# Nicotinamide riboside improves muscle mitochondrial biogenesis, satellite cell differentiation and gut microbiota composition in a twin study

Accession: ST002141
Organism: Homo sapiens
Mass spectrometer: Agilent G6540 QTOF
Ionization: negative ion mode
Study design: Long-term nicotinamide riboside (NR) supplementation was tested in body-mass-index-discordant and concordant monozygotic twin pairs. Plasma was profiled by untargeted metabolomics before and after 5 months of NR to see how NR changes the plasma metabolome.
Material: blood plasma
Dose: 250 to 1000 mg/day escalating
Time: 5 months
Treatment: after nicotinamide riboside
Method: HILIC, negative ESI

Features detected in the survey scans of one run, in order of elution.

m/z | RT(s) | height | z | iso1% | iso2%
685.002 | 173 | 9.1e2 | - | - | -
710.999 | 173 | 8.8e2 | - | - | -
597.000 | 173 | 1.1e3 | - | - | -
452.995 | 173 | 1.1e3 | - | - | -
302.988 | 173 | 8.5e2 | - | - | -
562.998 | 174 | 1.1e3 | - | - | -
697.005 | 174 | 1.0e3 | - | - | -
482.996 | 174 | 1.0e3 | - | - | -
581.002 | 174 | 9.7e2 | - | - | -
522.995 | 174 | 9.4e2 | - | - | -
568.995 | 174 | 9.4e2 | - | - | -
416.999 | 174 | 9.2e2 | - | - | -
454.993 | 174 | 9.2e2 | - | - | -
665.001 | 174 | 8.2e2 | - | - | -
388.996 | 175 | 1.2e3 | - | - | -
368.987 | 175 | 1.0e3 | - | - | -
462.993 | 175 | 1.0e3 | - | - | -
725.001 | 175 | 9.8e2 | - | - | -
412.996 | 175 | 9.6e2 | - | - | -
467.005 | 175 | 9.2e2 | - | - | -
398.990 | 175 | 8.6e2 | - | - | -
572.990 | 175 | 8.5e2 | - | - | -
318.989 | 175 | 1.1e3 | - | - | -
526.995 | 175 | 1.0e3 | - | - | -
632.994 | 175 | 1.0e3 | - | - | -
620.998 | 175 | 9.1e2 | - | - | -
807.003 | 175 | 8.5e2 | - | - | -
444.996 | 176 | 1.0e3 | - | - | -
508.996 | 176 | 9.8e2 | - | - | -
612.999 | 176 | 9.8e2 | - | - | -
560.994 | 176 | 8.3e2 | - | - | -
669.001 | 176 | 8.3e2 | - | - | -
434.997 | 177 | 1.2e3 | - | - | -
423.000 | 177 | 1.1e3 | - | - | -
558.998 | 177 | 9.9e2 | - | - | -
634.995 | 177 | 9.5e2 | - | - | -
494.996 | 177 | 9.3e2 | - | - | -
528.992 | 177 | 8.9e2 | - | - | -
588.996 | 177 | 8.7e2 | - | - | -
644.996 | 177 | 8.6e2 | - | - | -
582.992 | 177 | 8.5e2 | - | - | -
358.995 | 177 | 1.3e3 | - | - | -
651.000 | 177 | 1.0e3 | - | - | -
488.989 | 177 | 1.0e3 | - | - | -
564.997 | 177 | 9.9e2 | - | - | -
362.991 | 177 | 9.3e2 | - | - | -
286.987 | 177 | 9.3e2 | - | - | -
372.991 | 177 | 9.2e2 | - | - | -
696.998 | 177 | 9.0e2 | - | - | -
757.000 | 177 | 8.7e2 | - | - | -
500.996 | 177 | 8.4e2 | - | - | -
741.001 | 178 | 1.0e3 | - | - | -
259.002 | 178 | 9.5e2 | - | - | -
396.992 | 178 | 9.2e2 | - | - | -
811.020 | 178 | 8.6e2 | - | - | -
761.002 | 178 | 8.4e2 | - | - | -
673.004 | 178 | 8.3e2 | - | - | -
600.997 | 178 | 1.0e3 | - | - | -
631.003 | 178 | 9.9e2 | - | - | -
322.995 | 178 | 9.7e2 | - | - | -
383.000 | 178 | 9.3e2 | - | - | -
481.000 | 178 | 9.2e2 | - | - | -
446.994 | 178 | 8.7e2 | - | - | -
366.997 | 178 | 8.4e2 | - | - | -
338.996 | 179 | 1.3e3 | - | - | -
400.992 | 179 | 1.2e3 | - | - | -
332.997 | 179 | 1.1e3 | - | - | -
550.995 | 179 | 1.0e3 | - | - | -
632.999 | 179 | 9.5e2 | - | - | -
414.999 | 179 | 9.1e2 | - | - | -
496.998 | 179 | 8.9e2 | - | - | -
879.005 | 179 | 8.9e2 | - | - | -
643.001 | 179 | 8.8e2 | - | - | -
637.000 | 179 | 8.7e2 | - | - | -
428.993 | 179 | 8.4e2 | - | - | -
574.997 | 179 | 8.3e2 | - | - | -
356.993 | 180 | 1.2e3 | - | - | -
466.995 | 180 | 1.1e3 | - | - | -
542.995 | 180 | 1.0e3 | - | - | -
683.000 | 180 | 1.0e3 | - | - | -
766.997 | 180 | 1.0e3 | - | - | -
486.997 | 180 | 9.8e2 | - | - | -
745.001 | 180 | 9.0e2 | - | - | -
789.002 | 180 | 8.7e2 | - | - | -
609.001 | 180 | 8.5e2 | - | - | -
292.987 | 180 | 8.3e2 | - | - | -
406.994 | 180 | 1.2e3 | - | - | -
458.992 | 180 | 1.1e3 | - | - | -
568.998 | 180 | 1.1e3 | - | - | -
256.989 | 180 | 1.1e3 | - | - | -
336.992 | 180 | 1.0e3 | - | - | -
598.998 | 180 | 1.0e3 | - | - | -
402.997 | 180 | 9.8e2 | - | - | -
554.999 | 180 | 9.5e2 | - | - | -
592.999 | 180 | 9.5e2 | - | - | -
492.988 | 180 | 8.8e2 | - | - | -
871.008 | 180 | 8.3e2 | - | - | -
544.996 | 180 | 8.2e2 | - | - | -
654.999 | 181 | 1.1e3 | - | - | -
632.992 | 181 | 1.1e3 | - | - | -
454.995 | 181 | 1.0e3 | - | - | -
602.996 | 181 | 9.8e2 | - | - | -
280.984 | 181 | 9.5e2 | - | - | -
392.991 | 181 | 9.2e2 | - | - | -
334.988 | 181 | 9.0e2 | - | - | -
314.992 | 181 | 1.2e3 | - | - | -
478.996 | 181 | 1.2e3 | - | - | -
490.996 | 181 | 1.1e3 | - | - | -
622.999 | 181 | 1.0e3 | - | - | -
720.993 | 181 | 9.7e2 | - | - | -
394.994 | 181 | 9.2e2 | - | - | -
372.998 | 181 | 8.8e2 | - | - | -
751.001 | 181 | 8.4e2 | - | - | -
296.996 | 181 | 8.3e2 | - | - | -
450.996 | 182 | 1.1e3 | - | - | -
470.993 | 182 | 1.1e3 | - | - | -
300.994 | 182 | 1.0e3 | - | - | -
352.988 | 182 | 9.4e2 | - | - | -
485.001 | 182 | 9.2e2 | - | - | -
360.990 | 182 | 9.1e2 | - | - | -
242.987 | 182 | 8.3e2 | - | - | -
386.993 | 183 | 9.4e2 | - | - | -
619.000 | 183 | 8.6e2 | - | - | -
356.997 | 183 | 1.1e3 | - | - | -
476.995 | 183 | 1.0e3 | - | - | -
663.001 | 183 | 8.5e2 | - | - | -
582.997 | 183 | 8.4e2 | - | - | -
322.989 | 183 | 8.3e2 | - | - | -
587.001 | 184 | 1.1e3 | - | - | -
540.991 | 184 | 1.0e3 | - | - | -
907.006 | 184 | 9.5e2 | - | - | -
664.996 | 184 | 9.1e2 | - | - | -
442.986 | 184 | 8.7e2 | - | - | -
743.004 | 184 | 8.6e2 | 1 | 44 | -
614.998 | 184 | 1.2e3 | - | - | -
578.997 | 184 | 1.1e3 | - | - | -
474.994 | 184 | 1.0e3 | - | - | -
438.996 | 184 | 1.0e3 | - | - | -
455.002 | 184 | 9.0e2 | - | - | -
577.001 | 184 | 8.7e2 | - | - | -
244.988 | 185 | 1.2e3 | - | - | -
523.001 | 185 | 1.2e3 | - | - | -
354.988 | 185 | 1.1e3 | - | - | -
473.001 | 185 | 1.0e3 | - | - | -
532.999 | 185 | 1.0e3 | - | - | -
456.996 | 185 | 9.9e2 | - | - | -
567.002 | 185 | 9.5e2 | - | - | -
492.993 | 185 | 9.3e2 | - | - | -
656.999 | 185 | 8.7e2 | - | - | -
510.995 | 185 | 8.5e2 | - | - | -
725.002 | 185 | 8.4e2 | - | - | -
430.993 | 185 | 8.1e2 | - | - | -
458.997 | 186 | 1.1e3 | - | - | -
306.995 | 186 | 9.8e2 | - | - | -
534.996 | 186 | 9.7e2 | - | - | -
418.996 | 186 | 9.4e2 | - | - | -
340.999 | 186 | 8.9e2 | - | - | -
673.000 | 186 | 8.5e2 | - | - | -
502.992 | 186 | 9.4e2 | - | - | -
744.998 | 186 | 9.1e2 | - | - | -
368.993 | 186 | 8.8e2 | - | - | -
180.988 | 186 | 8.4e2 | - | - | -
584.989 | 186 | 8.2e2 | - | - | -
410.990 | 187 | 1.1e3 | - | - | -
571.000 | 187 | 1.0e3 | - | - | -
967.006 | 187 | 9.5e2 | - | - | -
519.000 | 187 | 9.1e2 | - | - | -
392.994 | 187 | 9.0e2 | - | - | -
453.002 | 187 | 8.5e2 | - | - | -
248.961 | 187 | 8.5e2 | - | - | -
497.003 | 187 | 8.3e2 | - | - | -
506.994 | 187 | 8.2e2 | - | - | -
468.995 | 188 | 1.1e3 | - | - | -
339.002 | 188 | 9.2e2 | - | - | -
561.001 | 188 | 8.4e2 | - | - | -
286.979 | 188 | 8.4e2 | - | - | -
344.990 | 188 | 8.5e2 | - | - | -
414.995 | 188 | 8.2e2 | - | - | -
196.947 | 189 | 1.2e3 | - | - | -
440.997 | 189 | 8.1e2 | - | - | -
1220.456 | 191 | 1.2e3 | 1 | 50 | 93
1306.419 | 191 | 1.1e3 | 1 | 48 | -
1390.379 | 191 | 9.7e2 | - | - | -
1052.532 | 191 | 1.1e3 | 1 | 67 | -
298.881 | 192 | 1.3e3 | - | - | -
466.804 | 192 | 1.2e3 | - | - | -
1136.495 | 192 | 1.2e3 | - | - | -
120.928 | 195 | 9.8e2 | - | - | -
318.982 | 195 | 9.4e2 | - | - | -
68.996 | 195 | 1.2e3 | - | - | -
408.995 | 195 | 1.0e3 | - | - | -
356.994 | 196 | 1.2e3 | - | - | -
780.288 | 196 | 9.7e2 | - | - | -
482.997 | 196 | 8.5e2 | - | - | -
459.001 | 196 | 8.2e2 | - | - | -
1008.073 | 197 | 8.7e2 | - | - | -
482.558 | 197 | 1.0e3 | - | - | -
704.353 | 197 | 8.4e2 | - | - | -
112.896 | 202 | 1.2e3 | - | - | -
352.989 | 202 | 1.2e3 | - | - | -
